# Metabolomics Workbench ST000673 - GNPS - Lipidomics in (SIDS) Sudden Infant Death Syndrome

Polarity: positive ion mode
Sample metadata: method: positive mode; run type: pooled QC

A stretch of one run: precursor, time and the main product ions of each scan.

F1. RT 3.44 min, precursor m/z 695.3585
mz:
59.0649, 184.0733, 579.5334, 580.5381, 635.4564, 677.4726, 695.3563
Int.:
8, 4, 4, 88, 9, 15, 100

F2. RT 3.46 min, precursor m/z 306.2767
mz:
88.1132, 205.0973, 219.1687, 227.2029, 246.0800, 271.1562, 289.1254, 289.1704, 289.2838, 306.2780
Int.:
18, 8, 8, 13, 7, 7, 17, 15, 18, 100

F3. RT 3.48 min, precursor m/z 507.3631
mz:
119.0919, 152.0826, 425.3207, 471.4218, 507.3653
Int.:
2, 4, 2, 7, 100

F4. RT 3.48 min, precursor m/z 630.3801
mz:
100.1135, 119.0834, 133.0605, 263.1284, 307.1156, 397.2009, 531.2753, 589.2513, 613.4873, 630.3748
Int.:
13, 7, 2, 1, 2, 10, 40, 2, 1, 100

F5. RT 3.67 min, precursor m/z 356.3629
mz:
59.0629, 88.1136, 100.1134, 121.0676, 227.1272, 298.3117, 339.2302, 339.3130, 339.3313, 356.3630
Int.:
100, 14, 6, 10, 19, 18, 17, 10, 18, 39

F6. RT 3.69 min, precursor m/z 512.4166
mz:
89.0625, 133.0863, 177.0901, 221.1350, 327.2017, 385.3505, 421.3759, 495.3680, 495.3980, 512.4155
Int.:
5, 11, 5, 2, 45, 2, 3, 3, 5, 100

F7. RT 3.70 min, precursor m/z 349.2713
mz:
98.9827, 197.1256, 203.1104, 254.9162, 296.9101, 332.2973, 349.2709
Int.:
1, 2, 1, 2, 2, 2, 100

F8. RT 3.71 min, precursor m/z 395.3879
mz:
84.0884, 88.1097, 97.1075, 109.1029, 151.1495, 165.1624, 209.1305, 378.3105, 378.3235, 395.3870
Int.:
13, 10, 10, 21, 17, 13, 5, 20, 26, 100

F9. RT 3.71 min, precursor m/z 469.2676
mz:
74.0943, 133.0875, 177.1124, 283.1726, 284.1769, 452.3682, 452.4063, 452.4202, 469.2719
Int.:
1, 2, 2, 12, 6, 8, 1, 2, 100

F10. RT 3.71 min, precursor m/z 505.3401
mz:
59.0635, 115.0893, 133.0658, 187.1458, 188.1532, 373.3025, 447.3733, 463.2756, 488.3079, 505.3436
Int.:
18, 6, 6, 11, 9, 4, 11, 10, 7, 100

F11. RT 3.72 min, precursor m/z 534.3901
mz:
88.1134, 143.1555, 397.0500, 411.0848, 439.1047, 439.1520, 447.3638, 447.3777, 499.3890, 534.3867
Int.:
47, 5, 4, 4, 7, 5, 9, 5, 3, 100

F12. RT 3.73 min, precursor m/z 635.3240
mz:
219.1695, 467.1385, 523.2029, 559.1635, 573.1788, 579.2635, 599.3937, 617.1747, 618.1822, 635.3257
Int.:
6, 5, 17, 2, 2, 26, 5, 3, 28, 100

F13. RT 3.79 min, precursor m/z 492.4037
mz:
100.1136, 101.1108, 102.1288, 251.0491, 307.1079, 363.1724, 391.2875, 419.2362, 475.2975, 492.4016
Int.:
5, 6, 100, 6, 10, 27, 4, 17, 30, 63

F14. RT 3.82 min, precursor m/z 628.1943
mz:
223.0633, 266.9995, 281.0517, 341.0181, 355.0706, 371.1019, 429.0887, 445.1197, 593.1569, 628.1953
Int.:
27, 19, 19, 18, 92, 100, 17, 30, 8, 68

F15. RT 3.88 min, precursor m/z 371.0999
mz:
59.0670, 129.0532, 147.0655, 250.9669, 267.0062, 310.8927, 354.3412, 354.3704, 355.0780, 371.0982
Int.:
85, 39, 29, 36, 48, 40, 68, 24, 72, 100

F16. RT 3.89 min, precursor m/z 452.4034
mz:
185.1199, 239.1502, 399.3582, 417.3731, 435.3852
Int.:
3, 9, 5, 100, 65

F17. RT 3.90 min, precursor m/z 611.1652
mz:
74.0987, 221.0875, 307.1079, 341.0146, 355.0540, 355.0688, 356.0726, 423.3507, 551.0392, 551.2696
Int.:
9, 21, 20, 26, 29, 100, 46, 7, 16, 25

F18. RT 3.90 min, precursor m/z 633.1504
mz:
498.1496, 555.1498, 557.1591, 560.1404, 571.1799, 615.1659, 616.1760, 633.1576
Int.:
8, 3, 2, 2, 13, 5, 62, 100

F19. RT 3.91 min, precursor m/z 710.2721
mz:
100.1134, 135.0611, 537.0231, 599.0437, 615.0720, 625.4220, 650.1334, 666.4159, 693.3666, 710.2701
Int.:
17, 17, 43, 32, 13, 6, 56, 28, 15, 100

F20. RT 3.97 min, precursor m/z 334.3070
mz:
165.0437, 207.1442, 222.1619, 251.1533, 317.2265, 334.3075
Int.:
6, 7, 6, 10, 2, 100

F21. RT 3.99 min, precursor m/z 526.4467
mz:
88.1133, 103.0391, 133.0859, 341.1812, 413.2689, 473.4359, 485.3579, 491.4477, 509.4593, 526.4440
Int.:
57, 2, 2, 13, 3, 7, 3, 5, 4, 100

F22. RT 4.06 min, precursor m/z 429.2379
mz:
88.1123, 165.0916, 205.1208, 247.2420, 341.0230, 376.2520, 383.3378, 411.3580, 412.4193, 429.2405
Int.:
1, 3, 1, 1, 1, 1, 2, 1, 6, 100

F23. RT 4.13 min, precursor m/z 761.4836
mz:
179.1065, 184.0716, 219.1745, 614.1803, 614.2105, 616.1779, 699.4073, 743.5420, 744.4542, 761.4922
Int.:
5, 13, 57, 31, 4, 12, 5, 4, 6, 100

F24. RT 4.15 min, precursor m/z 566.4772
mz:
88.1130, 243.2120, 259.2352, 369.3514, 548.3707
Int.:
13, 4, 4, 100, 4

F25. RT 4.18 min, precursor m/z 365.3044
mz:
203.0509, 217.0136, 222.1253, 263.1467, 264.1426, 281.2057, 282.1511, 282.1859, 347.3373, 365.3027
Int.:
1, 1, 1, 1, 2, 1, 2, 1, 1, 100

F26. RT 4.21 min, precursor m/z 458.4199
mz:
88.1132, 391.3539, 398.2885, 409.3423, 423.3077, 423.3283, 423.3641, 440.3861, 441.3232, 458.4203
Int.:
85, 11, 11, 9, 8, 21, 8, 8, 13, 100

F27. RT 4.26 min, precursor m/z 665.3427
mz:
119.0861, 133.0651, 237.1646, 279.1246, 307.1169, 411.1782, 429.1918, 441.1931, 603.4363, 665.3492
Int.:
15, 14, 18, 9, 5, 10, 5, 6, 8, 100

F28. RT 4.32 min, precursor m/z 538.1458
mz:
207.0336, 223.0639, 225.0436, 281.0504, 297.0821, 299.0653, 397.3669, 503.1060, 521.1171, 538.1506
Int.:
42, 100, 4, 84, 15, 18, 7, 10, 45, 36

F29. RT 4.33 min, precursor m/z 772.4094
mz:
283.1691, 523.2048, 535.1972, 579.2639, 643.2574, 699.3217, 755.3834, 772.4101
Int.:
4, 4, 4, 12, 8, 100, 46, 34

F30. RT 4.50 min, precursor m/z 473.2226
mz:
147.0202, 165.0308, 210.9912, 229.0027, 305.0336, 361.0959, 417.1586, 473.2216
Int.:
11, 5, 4, 5, 6, 14, 100, 53

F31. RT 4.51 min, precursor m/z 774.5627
mz:
184.0724, 756.5504, 774.5598
Int.:
23, 82, 100

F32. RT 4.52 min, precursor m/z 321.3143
mz:
71.0868, 83.0908, 84.0792, 97.1019, 109.1033, 157.0316, 168.1175, 196.1448, 238.1600, 262.1988
Int.:
91, 56, 85, 61, 65, 58, 60, 65, 95, 100

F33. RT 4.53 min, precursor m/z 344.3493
mz:
98.9846, 174.9918, 215.0263, 251.0012, 251.0471, 327.0117, 327.0773, 327.2004, 344.3514
Int.:
10, 6, 3, 5, 5, 15, 70, 9, 100

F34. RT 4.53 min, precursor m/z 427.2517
mz:
89.1170, 164.9869, 179.0004, 247.0647, 261.0818, 263.0630, 355.8738, 410.3297, 410.3969, 427.2528
Int.:
2, 9, 18, 14, 3, 3, 2, 4, 2, 100

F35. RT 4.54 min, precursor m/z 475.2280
mz:
147.0193, 148.0260, 306.0376, 362.1024, 363.1008, 417.1578, 418.1624, 419.1642, 475.2289
Int.:
9, 4, 3, 4, 7, 9, 27, 100, 59

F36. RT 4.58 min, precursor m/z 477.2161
mz:
215.1426, 223.0502, 243.1748, 271.2053, 279.1148, 305.0334, 335.1771, 361.0971, 417.1597, 477.2184
Int.:
9, 16, 3, 16, 25, 13, 49, 35, 100, 8

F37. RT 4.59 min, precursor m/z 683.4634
mz:
59.0633, 510.1924, 511.1891, 567.2508, 567.2755, 621.3121, 622.3026, 622.3284, 623.3161, 683.4639
Int.:
4, 6, 9, 5, 5, 8, 7, 6, 48, 100

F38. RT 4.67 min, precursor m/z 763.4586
mz:
143.1178, 143.1548, 616.1783, 643.2947, 703.2982, 763.4551
Int.:
6, 100, 4, 4, 16, 39

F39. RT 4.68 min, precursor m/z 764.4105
mz:
143.1184, 143.1548, 144.1569, 271.2072, 335.1742, 509.1864, 565.2446, 621.3094, 663.3180, 704.3001
Int.:
3, 41, 11, 3, 5, 16, 14, 100, 25, 8

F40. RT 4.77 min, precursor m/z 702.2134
mz:
223.0631, 266.9989, 281.0512, 341.0188, 355.0694, 371.1017, 429.0896, 445.1204, 667.1768, 702.2123
Int.:
12, 8, 13, 22, 53, 51, 35, 34, 12, 100

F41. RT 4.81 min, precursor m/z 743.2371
mz:
59.0636, 616.1818, 623.4297, 624.4337, 638.1576, 639.1617, 643.2947, 657.1697, 683.5131, 743.2390
Int.:
8, 11, 3, 2, 4, 32, 4, 3, 8, 100

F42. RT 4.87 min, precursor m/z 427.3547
mz:
149.0949, 165.0913, 177.0899, 191.1098, 205.1211, 275.2009, 345.2810, 410.3351, 410.4028, 427.3571
Int.:
2, 31, 2, 3, 5, 2, 3, 13, 2, 100

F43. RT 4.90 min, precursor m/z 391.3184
mz:
71.0873, 149.0236, 167.0340, 279.1598
Int.:
3, 100, 14, 8

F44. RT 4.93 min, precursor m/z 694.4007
mz:
74.0983, 579.5354, 634.1777, 677.3682, 694.3984
Int.:
10, 44, 3, 3, 100

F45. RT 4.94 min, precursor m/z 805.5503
mz:
219.1727, 334.1769, 352.1886, 414.2736, 415.2760, 552.3466, 570.3499, 770.5087, 788.5184, 805.5551
Int.:
8, 9, 10, 8, 7, 12, 13, 52, 71, 100

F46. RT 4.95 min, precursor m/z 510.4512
mz:
85.0307, 88.1134, 184.0698, 469.3165, 469.3816, 469.4159, 475.4640, 493.4034, 493.4520, 510.4541
Int.:
2, 22, 4, 2, 13, 2, 3, 3, 4, 100

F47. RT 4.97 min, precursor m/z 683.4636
mz:
59.0653, 494.3951, 545.2847, 563.3305, 623.3223, 623.4370, 624.4173, 624.4358, 643.3105, 683.4638
Int.:
4, 10, 3, 3, 10, 10, 3, 6, 3, 100

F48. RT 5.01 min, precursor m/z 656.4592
mz:
119.0846, 266.1723, 383.2383, 467.3755, 505.3641, 615.1611, 615.1929, 615.4052, 621.4236, 639.4247
Int.:
24, 5, 6, 15, 4, 11, 11, 6, 5, 100

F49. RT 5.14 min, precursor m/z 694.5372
mz:
74.0990, 407.2562, 474.4662, 579.5337, 664.9722
Int.:
9, 3, 5, 100, 7

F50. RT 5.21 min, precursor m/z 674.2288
mz:
557.1645, 614.1770, 616.1776, 674.2333
Int.:
4, 100, 99, 31

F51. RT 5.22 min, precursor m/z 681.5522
mz:
468.4729, 474.4652, 492.4751, 498.4857, 622.4771, 664.4495, 681.5516
Int.:
2, 1, 2, 15, 34, 2, 100

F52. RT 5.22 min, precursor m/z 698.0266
mz:
514.4583, 515.4630, 521.1403, 594.1649, 638.1588, 638.4510, 639.4561, 698.0257
Int.:
50, 62, 3, 5, 28, 62, 100, 8

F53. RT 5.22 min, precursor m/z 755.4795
mz:
514.4599, 638.4458, 697.5266, 698.5229, 737.4808, 755.4776
Int.:
10, 18, 56, 2, 2, 100

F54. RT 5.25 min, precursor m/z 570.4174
mz:
103.0380, 133.0827, 147.0664, 264.2633, 297.2409, 385.1926, 385.2139, 535.4226, 553.4317, 570.4232
Int.:
2, 3, 4, 2, 1, 1, 14, 2, 4, 100

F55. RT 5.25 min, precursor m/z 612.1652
mz:
207.0320, 223.0645, 266.9989, 281.0513, 297.0810, 355.0707, 371.1037, 373.0774, 595.1419, 612.1625
Int.:
10, 22, 9, 89, 52, 87, 9, 9, 21, 100

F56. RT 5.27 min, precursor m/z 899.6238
mz:
100.1128, 697.5266, 698.5179, 699.5375, 795.5007, 837.4754, 839.5109, 868.4689, 868.8787, 899.6213
Int.:
3, 17, 4, 3, 18, 4, 2, 3, 2, 100

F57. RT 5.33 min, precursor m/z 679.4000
mz:
59.0626, 184.0733, 185.0773, 618.1878, 619.1842, 621.3450, 679.3951
Int.:
6, 26, 5, 1, 8, 8, 100

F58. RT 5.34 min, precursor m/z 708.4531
mz:
88.1133, 495.4971, 524.5021, 525.4995, 525.5238, 621.3442, 649.4979, 691.3351, 691.4907, 708.4498
Int.:
11, 1, 1, 4, 1, 12, 7, 2, 1, 100

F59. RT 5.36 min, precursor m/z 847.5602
mz:
219.1728, 552.3432, 718.4212, 723.5424, 770.5039, 787.4709, 788.4915, 830.5219, 830.5554, 847.5576
Int.:
8, 12, 3, 4, 14, 2, 7, 11, 5, 100

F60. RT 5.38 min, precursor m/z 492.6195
mz:
100.1141, 101.1100, 102.1291, 165.0924, 251.0442, 307.1065, 363.1740, 419.2344, 429.3666, 475.2974
Int.:
13, 26, 100, 20, 9, 22, 53, 28, 69, 63
